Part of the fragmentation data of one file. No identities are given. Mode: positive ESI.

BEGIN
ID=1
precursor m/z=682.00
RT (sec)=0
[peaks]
208.979,4
217.012,11
226.049,52
227.062,2
244.059,100
244.987,5
292.044,28
360.110,5
391.110,5
411.083,42
438.099,4
439.048,40
470.103,8
488.113,78
536.054,3
554.032,5
664.119,10
END

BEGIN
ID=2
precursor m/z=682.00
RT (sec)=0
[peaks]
208.974,5
217.017,11
226.046,52
227.064,2
244.059,100
244.993,5
292.043,28
360.106,4
391.126,5
411.058,40
438.093,4
439.034,38
470.102,8
488.112,78
536.040,3
554.033,5
664.117,9
END

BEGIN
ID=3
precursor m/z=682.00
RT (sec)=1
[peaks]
208.975,5
217.017,10
226.046,52
227.099,2
244.060,100
244.994,5
292.043,27
360.101,4
391.125,5
411.059,40
438.127,4
439.036,37
470.094,8
488.111,78
536.043,4
554.033,5
664.116,10
END

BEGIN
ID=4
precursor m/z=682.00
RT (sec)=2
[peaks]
208.977,5
217.014,11
226.043,54
227.064,2
244.060,100
244.995,5
292.039,27
360.096,4
391.122,5
411.051,40
438.099,4
439.044,38
470.094,8
488.106,77
536.040,3
554.037,5
664.108,10
END

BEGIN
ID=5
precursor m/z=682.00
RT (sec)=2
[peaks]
208.976,5
217.013,11
226.046,53
244.061,100
244.997,5
292.039,27
360.102,5
391.120,5
411.050,41
438.128,4
439.045,38
470.097,8
488.107,77
536.041,4
554.021,5
664.106,10
END

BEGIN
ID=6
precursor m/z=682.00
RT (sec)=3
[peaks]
208.974,5
217.011,11
226.042,54
244.059,100
244.991,5
292.036,27
360.103,5
391.126,5
411.049,40
438.126,4
439.045,39
470.095,8
488.106,76
536.035,4
554.020,5
664.116,10
END

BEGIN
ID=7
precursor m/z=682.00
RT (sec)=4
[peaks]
208.974,5
217.014,11
226.043,54
244.060,100
244.991,5
292.035,26
360.101,5
391.123,5
411.050,40
438.126,4
439.046,38
470.094,8
488.106,76
536.033,4
554.020,5
664.116,10
END

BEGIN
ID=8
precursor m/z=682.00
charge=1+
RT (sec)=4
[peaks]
208.973,5
217.015,12
226.044,53
244.062,100
244.994,5
292.037,26
360.101,4
391.128,6
411.075,41
438.127,4
439.043,39
470.097,8
488.107,76
536.031,3
554.019,5
664.121,11
END

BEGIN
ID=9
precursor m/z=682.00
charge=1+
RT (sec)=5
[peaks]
208.972,5
217.015,12
226.044,53
227.068,2
244.059,100
244.993,5
292.037,26
360.102,4
391.099,5
411.076,42
438.094,3
439.044,39
470.098,8
488.109,77
536.030,3
554.034,5
664.120,11
END

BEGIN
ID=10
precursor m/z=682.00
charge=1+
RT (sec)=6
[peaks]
209.053,5
217.014,11
226.045,52
227.068,2
244.059,100
245.061,5
292.037,25
360.098,4
391.100,5
411.077,41
438.102,3
439.043,39
470.092,8
488.108,77
536.026,3
554.042,5
664.117,11
END

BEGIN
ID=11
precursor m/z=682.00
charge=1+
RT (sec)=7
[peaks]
209.051,4
217.012,11
226.045,52
227.065,2
244.061,100
245.084,4
292.034,25
360.091,4
391.098,5
411.071,40
438.101,4
439.044,38
470.097,8
488.104,79
536.022,4
554.038,5
664.113,11
END

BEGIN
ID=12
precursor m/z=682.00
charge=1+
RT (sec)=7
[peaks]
209.052,4
217.010,12
226.044,51
227.027,2
244.060,100
245.001,4
292.033,25
360.050,5
391.100,5
411.070,38
438.102,4
439.042,37
470.100,8
488.113,78
536.038,4
554.027,5
664.111,10
END

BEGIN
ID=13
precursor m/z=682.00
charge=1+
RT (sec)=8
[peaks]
209.059,4
217.007,12
226.045,51
227.025,3
244.058,100
245.071,4
292.044,26
360.058,4
391.152,6
411.069,36
438.109,4
439.043,36
470.103,8
488.101,77
536.014,3
554.026,5
664.116,10
END

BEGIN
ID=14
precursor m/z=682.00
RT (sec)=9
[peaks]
209.023,5
217.005,12
226.041,52
227.019,3
244.057,100
245.072,4
292.039,25
360.054,4
391.127,6
411.066,37
438.112,4
439.038,37
470.105,7
488.098,76
536.035,3
554.016,5
664.118,11
END

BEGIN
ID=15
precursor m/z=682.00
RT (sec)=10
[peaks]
209.023,5
217.004,12
226.041,51
227.019,2
244.057,100
245.070,4
292.040,25
360.051,4
391.123,6
411.065,37
438.107,4
439.037,37
470.180,8
488.094,76
536.016,3
554.011,5
664.117,11
END

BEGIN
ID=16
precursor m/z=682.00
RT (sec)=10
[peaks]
209.024,5
217.000,11
226.039,51
227.008,2
244.057,100
245.074,4
292.038,25
360.052,4
391.119,6
411.067,37
438.088,4
439.038,36
470.178,8
488.098,75
536.022,3
554.024,5
664.120,10
END

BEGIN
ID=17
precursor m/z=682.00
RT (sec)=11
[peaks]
209.024,5
217.071,12
226.044,51
227.025,2
244.058,100
245.059,5
292.035,25
360.053,4
391.116,6
411.066,36
438.091,4
439.036,37
470.175,8
488.097,75
536.022,3
554.020,5
664.119,10
END

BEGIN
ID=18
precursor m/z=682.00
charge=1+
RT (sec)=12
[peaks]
209.024,5
217.072,12
226.044,52
227.025,2
244.058,100
245.061,4
292.038,25
360.061,4
391.116,5
411.067,36
438.094,4
439.038,37
470.177,8
488.100,76
536.022,3
554.026,5
664.122,10
END

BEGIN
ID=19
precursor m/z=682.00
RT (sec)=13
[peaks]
209.037,5
217.071,12
226.041,52
227.072,2
244.058,100
245.061,4
292.037,25
360.072,5
391.121,5
411.073,37
438.093,4
439.040,37
470.108,8
488.096,77
536.015,3
554.027,5
664.114,10
END

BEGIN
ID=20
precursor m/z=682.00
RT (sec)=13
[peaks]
209.041,5
217.071,12
226.041,51
227.072,2
244.059,100
244.995,4
292.033,26
360.073,5
391.121,5
411.073,38
438.093,4
439.047,37
470.108,8
488.098,77
536.011,3
554.032,5
664.116,9
END

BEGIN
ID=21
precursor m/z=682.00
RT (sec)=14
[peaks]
209.064,5
217.077,12
226.044,51
244.060,100
244.993,5
292.033,27
360.071,4
391.116,5
411.072,37
438.291,4
439.056,39
470.106,7
488.095,75
536.014,3
554.018,6
664.125,10
END

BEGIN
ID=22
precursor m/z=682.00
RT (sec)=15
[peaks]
209.039,6
217.076,12
226.038,50
244.052,100
244.983,5
292.027,27
360.081,4
391.114,5
411.062,39
438.274,4
439.049,39
470.096,7
488.104,76
536.005,4
554.023,6
664.127,10
END

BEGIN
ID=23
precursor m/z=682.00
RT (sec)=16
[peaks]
209.044,6
217.077,12
226.041,51
244.053,100
244.998,5
292.021,27
360.082,4
391.116,5
411.064,39
438.301,4
439.050,39
470.091,7
488.109,76
536.001,4
554.035,5
664.125,10
END

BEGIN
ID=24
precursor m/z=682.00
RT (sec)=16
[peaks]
209.044,6
217.006,12
226.037,51
244.052,100
244.993,5
292.019,27
360.082,4
391.120,5
411.066,38
438.279,4
439.053,38
470.131,8
488.097,75
536.000,4
554.043,5
664.121,10
END

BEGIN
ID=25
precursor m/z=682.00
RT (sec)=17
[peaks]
209.042,6
217.075,11
226.035,51
244.054,100
245.001,5
292.033,28
360.076,4
391.122,5
411.067,39
438.273,4
439.051,38
470.132,8
488.096,74
536.005,4
554.043,5
664.126,10
END

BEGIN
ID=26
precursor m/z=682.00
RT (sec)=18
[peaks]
209.047,6
217.071,11
226.034,50
244.054,100
244.984,5
292.036,27
360.074,4
391.123,5
411.065,38
438.286,4
439.051,38
470.198,8
488.094,73
536.086,4
554.044,5
664.121,10
END

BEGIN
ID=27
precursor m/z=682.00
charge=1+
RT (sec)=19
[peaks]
209.045,6
217.001,11
226.038,50
244.055,100
244.992,5
292.034,27
360.155,4
391.112,6
411.063,36
438.281,4
439.052,37
470.200,8
488.098,74
536.097,4
554.034,5
664.142,10
END

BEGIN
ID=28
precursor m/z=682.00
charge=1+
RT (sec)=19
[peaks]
209.045,5
216.999,11
226.038,50
227.093,2
244.056,100
244.993,5
292.033,26
360.154,4
391.113,5
411.063,36
438.280,4
439.052,36
470.206,8
488.110,74
536.027,4
554.040,5
664.140,10
END

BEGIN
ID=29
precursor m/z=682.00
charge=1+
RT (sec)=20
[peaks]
209.052,5
216.998,11
226.037,50
227.100,2
244.055,100
244.994,5
292.033,26
360.156,3
391.113,5
411.067,36
438.295,4
439.053,36
470.112,9
488.108,73
536.021,4
554.034,5
664.138,10
END

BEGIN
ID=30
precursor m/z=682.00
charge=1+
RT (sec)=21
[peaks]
209.040,5
217.002,11
226.034,51
227.101,2
244.056,100
245.002,4
292.013,26
360.147,4
391.135,5
411.066,35
438.291,4
439.056,36
470.103,8
488.102,74
536.021,4
554.045,6
664.140,10
END

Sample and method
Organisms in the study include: Serratia, Stenotrophomonas, Pantoea, Xenorhabdus
MS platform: LTQ Velos
Sample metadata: material: bacterial culture extract
Project: Desferrioxamine from 9 bacteria in insects that feed from cycads
